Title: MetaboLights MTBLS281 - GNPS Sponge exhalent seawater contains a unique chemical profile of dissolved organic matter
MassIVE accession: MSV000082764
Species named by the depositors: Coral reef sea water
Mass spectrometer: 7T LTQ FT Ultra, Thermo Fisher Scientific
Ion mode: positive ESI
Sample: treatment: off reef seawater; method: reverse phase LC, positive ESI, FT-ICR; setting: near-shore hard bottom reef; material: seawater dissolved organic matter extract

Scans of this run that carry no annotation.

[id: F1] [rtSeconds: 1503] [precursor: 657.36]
#peak_mz|I %
349.010|32
383.418|35
491.974|50
508.384|38
529.456|63
577.112|56
577.833|42
597.489|36
613.303|100
619.521|34
620.827|98
629.331|35
638.855|87
639.390|43

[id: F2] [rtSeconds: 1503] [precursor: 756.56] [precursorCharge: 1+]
#peak_mz|I %
291.250|23
337.299|24
479.990|22
610.161|18
654.172|28
692.870|24
696.691|65
697.472|100
712.177|21
720.488|20
728.233|25
738.284|49
740.263|24
756.549|49

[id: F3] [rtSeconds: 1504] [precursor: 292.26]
#peak_mz|I %
219.089|100
246.086|5
265.266|5
274.109|18
275.185|11

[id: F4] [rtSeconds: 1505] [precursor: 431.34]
#peak_mz|I %
163.111|7
261.002|5
359.233|6
373.222|6
387.234|4
403.212|4
413.183|100
414.016|8

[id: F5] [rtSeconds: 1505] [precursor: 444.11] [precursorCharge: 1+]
#peak_mz|I %
256.253|16
298.325|19
315.212|29
316.173|31
354.980|23
362.208|20
399.223|27
400.314|28
408.287|17
416.225|21
417.138|16
425.236|100
426.106|97
427.219|16

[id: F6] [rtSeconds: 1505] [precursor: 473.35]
#peak_mz|I %
222.030|7
303.206|5
345.301|6
385.160|5
405.215|7
413.279|100
415.198|8
429.381|13
431.254|92
444.353|5
445.273|6
454.084|8
455.111|64
455.928|15

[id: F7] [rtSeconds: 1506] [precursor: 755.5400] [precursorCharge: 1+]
#peak_mz|I %
509.158|6
549.168|7
571.483|9
572.505|13
609.206|8
679.363|6
695.318|8
696.274|100
697.323|8
702.884|5
711.466|6
727.111|6
732.406|5
737.350|18

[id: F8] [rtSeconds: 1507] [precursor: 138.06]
#peak_mz|I %
68.989|5
95.927|100
96.893|38
110.022|19
121.013|13

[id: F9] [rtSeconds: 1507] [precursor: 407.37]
#peak_mz|I %
303.167|10
335.209|16
339.048|11
343.287|9
347.360|11
348.883|24
361.249|15
362.174|10
363.224|16
371.271|11
374.948|10
379.145|10
389.078|100
390.163|42

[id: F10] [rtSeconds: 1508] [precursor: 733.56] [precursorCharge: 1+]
#peak_mz|I %
435.262|50
441.341|45
479.394|30
493.384|29
550.516|46
587.153|31
657.377|42
661.756|37
673.267|56
689.063|56
697.434|51
715.031|100
715.718|29
716.420|34

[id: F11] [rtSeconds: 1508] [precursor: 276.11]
#peak_mz|I %
176.008|8
190.109|9
191.125|6
217.038|6
220.067|7
230.071|18
231.260|7
232.096|19
240.255|6
247.258|6
248.134|16
257.164|12
258.168|100
259.154|8

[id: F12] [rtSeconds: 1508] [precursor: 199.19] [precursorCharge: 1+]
#peak_mz|I %
68.986|21
81.002|21
93.963|18
97.099|19
98.078|31
100.055|14
121.014|18
138.871|14
153.008|45
155.107|19
157.108|22
171.094|15
181.112|100
182.142|15

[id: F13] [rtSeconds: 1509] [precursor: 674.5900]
#peak_mz|I %
278.988|6
366.055|7
528.483|100
531.530|7
533.348|6
564.057|8
570.723|9
571.633|6
596.008|8
613.381|9
620.585|30
629.176|16
656.383|50
657.514|9

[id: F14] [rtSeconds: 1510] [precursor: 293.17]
#peak_mz|I %
163.032|28
180.940|10
201.086|10
219.093|68
220.095|40
237.154|10
247.228|11
250.031|12
251.192|19
252.221|12
257.167|19
265.123|24
275.087|100
276.191|23

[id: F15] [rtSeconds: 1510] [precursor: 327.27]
#peak_mz|I %
183.086|5
212.966|7
214.915|5
226.220|7
249.131|6
268.022|5
271.160|7
281.158|14
284.166|9
291.190|10
295.184|5
299.216|17
309.160|100
309.890|27

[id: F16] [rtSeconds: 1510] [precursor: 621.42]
#peak_mz|I %
313.235|4
523.121|5
541.291|5
542.114|5
549.549|5
559.104|4
563.203|4
576.097|8
585.500|5
602.478|4
603.110|13
603.835|7
604.366|8
621.413|100

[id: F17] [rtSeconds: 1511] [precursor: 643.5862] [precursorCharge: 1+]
#peak_mz|I %
285.122|19
413.191|22
425.468|20
506.335|21
560.490|19
564.104|22
583.118|21
597.921|21
601.235|19
608.199|19
621.862|19
626.244|100
627.269|61
635.947|32

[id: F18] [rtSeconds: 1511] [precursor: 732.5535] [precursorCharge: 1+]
#peak_mz|I %
287.140|23
476.362|31
478.438|33
539.448|32
555.219|33
559.584|39
642.225|34
684.244|40
686.763|78
688.133|44
710.554|43
714.319|77
715.151|24
723.587|100

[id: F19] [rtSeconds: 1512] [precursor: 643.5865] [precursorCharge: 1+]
#peak_mz|I %
421.121|48
422.308|38
499.078|36
514.288|53
517.959|92
539.530|46
556.161|41
562.334|87
583.432|39
597.360|54
608.153|56
614.646|49
626.506|100
627.310|47

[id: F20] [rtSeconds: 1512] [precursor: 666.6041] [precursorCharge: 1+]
#peak_mz|I %
218.125|15
247.310|27
506.895|27
539.398|19
548.250|19
591.673|15
602.473|32
608.214|24
622.192|17
623.189|45
625.840|19
638.449|29
648.368|46
649.218|100

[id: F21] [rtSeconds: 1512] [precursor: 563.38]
#peak_mz|I %
319.180|16
343.167|19
417.760|16
430.876|18
449.258|14
493.596|17
495.065|18
508.580|19
518.339|13
520.344|22
536.042|14
545.255|100
545.857|29
546.433|18

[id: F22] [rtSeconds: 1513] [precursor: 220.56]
#peak_mz|I %
149.812|12
161.908|15
164.041|33
165.125|12
175.100|17
178.084|54
178.968|18
191.202|12
192.161|16
193.005|26
202.062|100
203.150|66
204.101|63
205.159|19

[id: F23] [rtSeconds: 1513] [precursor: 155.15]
#peak_mz|I %
69.975|5
72.916|100
83.036|5
95.061|11
96.077|9
108.944|20
112.117|16
113.124|13
113.913|39
127.090|4
136.934|36
138.010|20

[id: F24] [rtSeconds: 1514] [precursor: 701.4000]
#peak_mz|I %
387.157|29
403.073|28
408.419|56
446.482|23
471.248|26
541.173|28
573.680|38
619.902|33
621.845|24
629.033|30
663.507|35
665.200|51
683.427|100
684.150|40

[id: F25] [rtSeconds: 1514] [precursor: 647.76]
#peak_mz|I %
318.236|36
368.316|46
471.528|38
482.168|40
483.454|42
519.423|36
566.979|50
601.055|37
603.340|43
612.359|100
615.392|34
619.410|44
629.264|91
630.180|48

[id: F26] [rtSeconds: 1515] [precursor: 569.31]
#peak_mz|I %
407.312|46
432.825|35
435.412|33
464.651|26
487.226|46
509.581|24
511.128|50
512.791|30
523.674|26
524.449|59
525.349|73
533.328|75
550.827|100
552.293|53

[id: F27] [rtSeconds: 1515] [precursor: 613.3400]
#peak_mz|I %
305.264|20
393.166|30
397.214|21
422.305|19
520.337|20
524.151|23
533.029|22
545.053|40
569.276|51
570.378|49
577.356|20
595.220|100
595.802|65
596.541|20

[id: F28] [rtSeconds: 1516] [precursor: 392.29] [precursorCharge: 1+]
#peak_mz|I %
148.971|24
167.038|13
279.153|19
280.089|18
318.310|11
346.129|14
347.319|14
347.944|11
349.087|16
350.132|13
360.116|10
364.304|16
374.125|100
375.049|45

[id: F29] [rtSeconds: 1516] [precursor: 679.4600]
#peak_mz|I %
297.078|4
439.141|5
559.332|9
562.303|4
578.050|4
598.400|4
599.679|7
621.221|10
622.818|6
649.377|10
652.578|5
660.888|11
661.665|17
679.451|100

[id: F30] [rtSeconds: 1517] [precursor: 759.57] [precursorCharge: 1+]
#peak_mz|I %
256.198|30
384.333|44
470.004|26
571.075|31
599.746|45
613.703|39
631.561|69
632.583|36
679.278|40
685.317|34
715.684|64
723.253|100
741.854|74
742.866|54

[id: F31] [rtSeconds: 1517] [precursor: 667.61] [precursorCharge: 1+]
#peak_mz|I %
448.389|23
495.157|24
501.053|33
526.800|18
531.342|22
539.365|25
596.368|34
606.883|25
620.922|19
626.199|23
631.343|22
636.431|23
649.155|100
650.802|19

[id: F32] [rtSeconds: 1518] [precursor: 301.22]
#peak_mz|I %
175.140|10
192.194|9
201.010|11
232.803|9
241.082|12
255.310|18
256.115|14
257.279|14
259.123|14
260.287|13
265.246|15
273.177|30
283.138|100
284.106|16

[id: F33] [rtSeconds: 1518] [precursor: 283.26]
#peak_mz|I %
185.105|9
199.125|9
213.157|9
223.045|7
237.183|13
238.035|10
247.243|12
251.099|26
254.200|8
255.118|15
256.018|9
265.046|100
266.177|32
268.167|11

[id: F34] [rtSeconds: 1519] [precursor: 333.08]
#peak_mz|I %
180.143|8
218.124|14
250.190|6
273.176|10
275.968|6
286.985|13
288.205|12
296.295|9
297.262|10
300.937|16
303.020|6
305.103|8
314.152|18
315.057|100

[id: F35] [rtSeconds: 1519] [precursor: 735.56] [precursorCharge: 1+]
#peak_mz|I %
332.328|16
361.096|29
403.159|20
415.285|23
475.172|17
485.992|17
521.310|23
551.031|28
570.938|21
607.216|14
677.309|19
705.497|29
717.110|100
735.555|87

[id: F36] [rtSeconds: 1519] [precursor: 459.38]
#peak_mz|I %
281.109|8
323.258|11
331.231|7
343.086|17
387.058|11
401.209|8
413.162|21
415.148|16
416.215|11
432.313|7
441.214|100
442.145|24
443.262|9
445.256|8

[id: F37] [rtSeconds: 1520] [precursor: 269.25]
#peak_mz|I %
149.021|6
187.100|4
195.001|7
199.238|4
213.216|12
219.192|31
223.215|6
227.100|9
233.159|5
237.146|100
241.111|15
251.202|55
252.093|7
254.144|7

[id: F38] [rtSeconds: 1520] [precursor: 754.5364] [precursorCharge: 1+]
#peak_mz|I %
329.060|4
333.322|4
571.049|9
571.550|11
695.346|100
736.401|6

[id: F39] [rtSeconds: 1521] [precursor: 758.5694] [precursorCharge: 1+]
#peak_mz|I %
398.135|100
425.303|43
467.439|46
517.149|83
593.882|41
638.466|42
647.863|69
668.911|42
677.267|85
704.371|59
722.520|51
731.520|45
732.403|48
740.299|44

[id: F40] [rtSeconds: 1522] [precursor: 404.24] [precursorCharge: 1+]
#peak_mz|I %
272.852|7
273.960|9
312.360|6
328.966|31
329.973|100
345.167|6
361.268|5
362.084|20
368.168|7
375.089|4
376.141|5
386.148|13
387.047|9
404.235|21

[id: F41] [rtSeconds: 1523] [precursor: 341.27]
#peak_mz|I %
235.180|9
281.159|9
281.978|11
285.102|12
295.269|13
296.139|10
297.954|8
299.304|13
305.123|8
314.137|8
323.036|60
325.028|9
326.142|11
341.271|100

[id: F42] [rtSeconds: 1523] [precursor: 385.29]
#peak_mz|I %
193.075|2
217.215|2
313.134|2
326.177|2
340.022|4
341.223|8
343.398|3
349.135|7
353.217|3
357.234|3
358.444|2
367.072|27
368.125|5
385.289|100

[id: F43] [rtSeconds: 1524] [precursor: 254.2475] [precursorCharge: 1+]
#peak_mz|I %
108.995|5
135.086|11
149.008|13
163.092|8
194.164|8
194.997|5
198.103|9
208.034|5
212.131|6
219.149|100
226.102|6
236.093|33
237.123|94
238.915|5

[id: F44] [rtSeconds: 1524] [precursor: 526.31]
#peak_mz|I %
290.246|13
327.000|13
341.307|13
348.220|17
446.511|25
465.374|32
468.262|12
469.088|16
480.373|16
483.374|31
498.526|15
507.384|15
508.169|77
509.144|100

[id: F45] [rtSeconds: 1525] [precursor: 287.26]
#peak_mz|I %
213.190|10
227.134|11
228.127|14
229.180|13
241.197|14
242.123|18
243.001|15
244.108|11
245.124|18
251.091|10
259.017|29
269.115|100
270.232|47
272.067|15

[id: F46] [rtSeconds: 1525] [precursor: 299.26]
#peak_mz|I %
197.235|8
225.131|8
239.245|15
240.117|23
253.241|12
254.186|9
256.039|11
257.109|11
258.243|13
263.223|24
271.213|27
272.253|8
281.114|100
282.123|49

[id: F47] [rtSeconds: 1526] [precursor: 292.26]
#peak_mz|I %
219.081|100
232.158|4
246.290|6
247.038|5
248.173|7
274.061|25
275.124|13

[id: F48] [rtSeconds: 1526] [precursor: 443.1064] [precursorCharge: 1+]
#peak_mz|I %
211.219|36
237.052|46
238.234|19
251.103|21
255.189|32
269.129|32
279.057|28
297.014|73
298.120|54
315.269|44
397.219|18
424.138|28
424.654|26
425.207|100

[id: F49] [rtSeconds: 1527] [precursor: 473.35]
#peak_mz|I %
371.218|6
389.175|6
405.063|6
411.165|7
413.311|75
417.107|7
427.177|15
428.211|7
429.065|15
431.295|100
437.380|7
455.071|73
456.248|17
458.416|7

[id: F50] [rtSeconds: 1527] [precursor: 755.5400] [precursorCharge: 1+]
#peak_mz|I %
325.170|10
373.047|9
551.263|9
569.075|9
572.384|31
619.263|11
628.222|13
695.417|66
696.386|100
697.389|15
707.799|9
711.163|8
737.247|30
738.117|17

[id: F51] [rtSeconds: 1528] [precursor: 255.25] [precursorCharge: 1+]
#peak_mz|I %
149.110|10
168.996|12
185.149|10
195.082|11
196.111|13
196.979|14
213.139|31
214.005|10
219.190|56
220.190|75
227.156|22
237.140|97
238.143|100
240.111|19

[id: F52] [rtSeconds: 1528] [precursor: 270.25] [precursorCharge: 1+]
#peak_mz|I %
196.083|11
198.100|6
209.881|9
220.179|24
224.203|9
226.106|12
227.061|8
227.751|6
229.099|6
238.193|100
242.159|16
252.077|50
253.101|13
255.135|13

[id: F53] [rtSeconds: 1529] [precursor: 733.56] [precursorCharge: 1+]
#peak_mz|I %
443.438|19
460.982|17
467.284|23
476.752|13
487.072|23
497.660|42
577.416|27
605.074|21
665.985|22
687.393|31
689.628|27
696.335|11
715.353|100
716.212|31

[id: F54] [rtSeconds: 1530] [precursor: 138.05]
#peak_mz|I %
67.954|4
68.945|21
91.921|9
95.940|100
96.989|83
110.032|37
111.112|11
121.051|43
121.993|7
123.000|6

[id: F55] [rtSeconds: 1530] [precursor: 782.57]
#peak_mz|I %
260.976|30
308.096|39
467.203|37
485.231|65
636.484|46
655.346|36
678.182|100
714.906|48
741.473|40
747.363|31
754.410|73
755.404|40
764.105|49
765.115|38

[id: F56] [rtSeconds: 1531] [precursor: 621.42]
#peak_mz|I %
324.359|17
333.314|18
422.380|30
447.125|20
460.310|19
487.484|17
506.241|30
538.894|20
563.696|42
567.861|20
577.273|18
578.417|34
585.135|32
603.233|100

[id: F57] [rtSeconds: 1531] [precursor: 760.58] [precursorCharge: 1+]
#peak_mz|I %
265.983|27
443.243|41
481.340|17
504.400|20
507.239|15
560.298|20
601.137|23
640.232|17
701.850|18
724.318|18
725.400|16
739.478|16
742.308|100
743.137|29

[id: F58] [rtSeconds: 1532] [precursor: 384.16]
#peak_mz|I %
223.135|7
244.180|7
254.002|13
272.311|10
310.296|10
320.138|7
338.222|26
339.191|9
340.001|11
351.978|11
356.333|28
365.115|10
366.053|100
367.178|16

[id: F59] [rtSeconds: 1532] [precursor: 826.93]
#peak_mz|I %
323.968|70
412.310|47
447.865|36
463.222|100
477.833|49
538.994|56
597.128|44
620.012|92
682.220|53
683.163|66
762.974|50
763.654|49
789.945|35
809.231|84

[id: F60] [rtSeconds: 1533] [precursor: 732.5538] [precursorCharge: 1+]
#peak_mz|I %
380.326|49
419.900|26
430.226|30
439.006|29
444.063|32
476.244|100
494.365|62
503.441|41
540.086|32
545.997|39
549.348|34
582.381|27
714.132|69
715.054|47

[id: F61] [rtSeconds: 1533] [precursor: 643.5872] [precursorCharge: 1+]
#peak_mz|I %
292.179|22
343.078|35
355.272|30
382.084|27
460.503|39
519.894|27
561.243|32
569.332|30
584.891|24
597.950|26
599.149|100
607.477|29
625.048|86
626.218|36

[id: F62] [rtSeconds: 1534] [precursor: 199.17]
#peak_mz|I %
80.957|10
83.028|13
97.099|8
98.038|10
111.009|100
122.135|10
138.857|19
152.990|11
157.098|8
158.026|13
167.064|8
171.068|27
181.092|73
182.191|9

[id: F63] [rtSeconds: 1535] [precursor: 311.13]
#peak_mz|I %
142.840|100
293.166|21

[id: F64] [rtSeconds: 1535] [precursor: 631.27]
#peak_mz|I %
311.268|18
343.065|100
463.051|11
612.504|6
613.166|5

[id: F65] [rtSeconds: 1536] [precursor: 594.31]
#peak_mz|I %
310.965|31
341.223|49
409.224|21
432.204|22
446.127|20
520.957|21
535.334|21
547.020|43
549.820|51
550.407|26
561.929|20
576.032|100
576.712|77
577.310|40

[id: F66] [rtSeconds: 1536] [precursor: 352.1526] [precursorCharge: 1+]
#peak_mz|I %
234.154|13
240.087|13
281.999|13
283.074|14
292.066|15
292.780|20
306.030|18
307.295|18
308.058|24
309.266|16
324.307|16
333.167|32
334.141|100
335.048|17

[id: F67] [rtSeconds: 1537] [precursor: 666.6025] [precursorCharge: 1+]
#peak_mz|I %
311.374|33
322.245|38
343.075|82
452.065|31
521.740|41
586.326|52
605.275|50
609.350|56
621.401|44
623.360|100
638.710|31
648.348|79
649.111|51
656.847|49

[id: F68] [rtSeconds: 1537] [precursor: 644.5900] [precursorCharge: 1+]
#peak_mz|I %
309.195|31
347.169|20
354.928|22
356.045|36
357.041|24
457.335|30
517.185|20
586.106|22
601.346|22
608.173|37
609.539|29
626.004|100
626.771|60
628.404|25

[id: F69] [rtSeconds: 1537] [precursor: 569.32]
#peak_mz|I %
322.147|13
323.188|14
441.083|16
452.970|15
458.441|19
507.176|26
509.325|17
523.109|16
525.278|31
532.799|28
533.495|14
537.139|16
551.271|100
552.347|24

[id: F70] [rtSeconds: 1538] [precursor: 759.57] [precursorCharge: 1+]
#peak_mz|I %
269.030|73
377.414|36
409.270|50
427.430|57
574.482|34
613.000|38
631.507|31
660.550|34
701.217|100
712.992|59
715.406|62
740.873|71
741.472|54
742.067|63

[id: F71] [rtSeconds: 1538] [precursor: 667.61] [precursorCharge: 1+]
#peak_mz|I %
379.287|39
422.384|30
453.385|41
484.319|33
536.420|32
590.483|32
591.238|26
599.241|43
599.966|26
608.737|48
623.482|48
624.372|25
638.489|34
649.237|100

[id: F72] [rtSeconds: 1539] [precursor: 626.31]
#peak_mz|I %
213.012|20
311.319|19
336.221|32
337.356|44
373.347|100
374.212|31
375.293|27
427.124|19
510.681|20
516.215|22
545.957|19
582.367|49
590.384|22
608.185|97

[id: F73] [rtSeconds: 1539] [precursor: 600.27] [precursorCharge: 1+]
#peak_mz|I %
311.147|100
312.219|24
430.772|10
531.372|5
553.920|6
555.270|7
556.160|6
557.555|5
582.086|13

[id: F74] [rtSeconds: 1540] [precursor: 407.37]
#peak_mz|I %
327.227|12
339.101|12
349.192|25
351.303|12
361.181|13
363.028|19
364.184|19
365.140|14
371.060|17
378.151|11
379.244|15
380.130|15
389.099|100
390.098|41

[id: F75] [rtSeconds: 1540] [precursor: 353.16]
#peak_mz|I %
187.206|12
268.975|13
270.179|14
293.231|13
294.062|12
307.201|15
308.204|10
309.222|11
310.126|10
324.211|15
325.310|19
334.286|26
335.086|100
336.208|16

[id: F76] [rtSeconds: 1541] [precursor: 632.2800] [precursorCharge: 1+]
#peak_mz|I %
267.816|8
311.134|29
312.167|10
343.098|100
344.075|37
355.278|9
424.016|14
464.181|13
537.119|8
550.110|8
586.290|9
604.649|10
613.240|13
614.114|27

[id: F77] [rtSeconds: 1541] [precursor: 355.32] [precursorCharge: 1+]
#peak_mz|I %
285.235|8
295.229|14
296.166|21
309.157|9
311.216|10
312.156|10
313.149|56
314.167|100
327.073|9
328.138|16
331.098|10
332.062|31
337.089|46
338.264|21

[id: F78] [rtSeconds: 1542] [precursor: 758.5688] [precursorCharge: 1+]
#peak_mz|I %
348.136|39
395.353|26
438.368|49
450.326|31
493.330|29
591.421|25
602.194|33
638.376|32
639.372|71
696.746|33
699.708|37
716.937|32
739.905|48
740.606|100

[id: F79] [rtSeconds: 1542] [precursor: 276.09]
#peak_mz|I %
206.196|10
213.054|9
216.072|29
216.969|15
230.045|13
231.085|14
232.178|14
233.034|11
234.102|13
246.900|8
248.122|21
257.059|34
258.083|100
258.943|13

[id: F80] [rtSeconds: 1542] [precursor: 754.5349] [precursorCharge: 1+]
#peak_mz|I %
549.463|4
571.471|20
695.321|100
736.176|6

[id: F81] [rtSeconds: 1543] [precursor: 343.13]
#peak_mz|I %
269.086|9
281.147|9
285.064|11
297.096|16
298.154|10
299.160|14
300.130|12
307.049|18
311.172|10
314.042|12
315.161|28
324.202|30
325.192|100
326.249|9

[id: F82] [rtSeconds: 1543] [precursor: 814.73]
#peak_mz|I %
405.186|100
509.491|40
566.055|33
583.227|49
686.467|33
694.979|46
714.402|67
733.221|63
734.666|32
754.291|96
756.319|41
778.016|56
779.142|58
796.135|29

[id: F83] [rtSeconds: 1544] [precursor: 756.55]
#peak_mz|I %
345.133|25
421.068|40
433.767|29
463.745|29
550.529|45
595.142|38
668.544|35
675.009|34
692.250|45
697.480|100
720.601|28
738.108|25
738.668|26
739.345|39

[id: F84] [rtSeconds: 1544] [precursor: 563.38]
#peak_mz|I %
375.839|25
431.443|28
491.437|37
502.501|26
519.305|75
520.378|24
531.314|36
532.060|19
534.361|19
544.330|19
544.835|35
545.341|100
546.365|89
554.933|22

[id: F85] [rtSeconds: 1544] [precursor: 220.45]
#peak_mz|I %
150.023|16
162.027|21
164.005|18
174.079|16
175.166|17
176.048|28
177.062|16
177.973|55
178.958|17
192.160|19
202.181|100
203.056|80
204.210|50
205.095|22

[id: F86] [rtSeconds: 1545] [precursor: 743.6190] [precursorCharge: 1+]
#peak_mz|I %
363.223|29
384.076|20
392.430|22
513.068|32
545.273|49
612.422|22
613.657|26
683.488|29
684.564|27
685.463|31
699.244|22
705.213|21
725.170|100
726.216|42

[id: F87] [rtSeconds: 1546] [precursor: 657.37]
#peak_mz|I %
263.172|3
478.289|3
495.380|3
511.288|4
529.562|5
577.471|6
585.447|3
596.088|3
599.146|4
599.916|3
621.097|4
639.192|14
640.451|5
657.376|100

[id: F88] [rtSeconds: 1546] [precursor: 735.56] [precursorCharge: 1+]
#peak_mz|I %
293.082|27
349.093|22
377.241|21
499.047|22
501.171|35
591.096|26
615.080|21
625.507|34
667.330|29
673.321|22
689.028|48
690.874|74
717.101|100
717.877|23

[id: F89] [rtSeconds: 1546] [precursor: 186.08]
#peak_mz|I %
102.015|6
104.068|10
123.966|4
125.996|26
127.082|11
137.926|18
140.009|7
143.964|24
145.111|4
158.061|4
167.974|100
168.977|13

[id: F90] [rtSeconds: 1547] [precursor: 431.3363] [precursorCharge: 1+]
#peak_mz|I %
371.245|5
373.270|5
395.044|7
403.324|8
413.220|100
413.755|5

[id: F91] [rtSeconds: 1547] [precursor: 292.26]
#peak_mz|I %
219.163|100
232.988|5
234.023|4
246.130|5
247.060|5
251.075|5
264.138|4
274.224|21
275.033|13
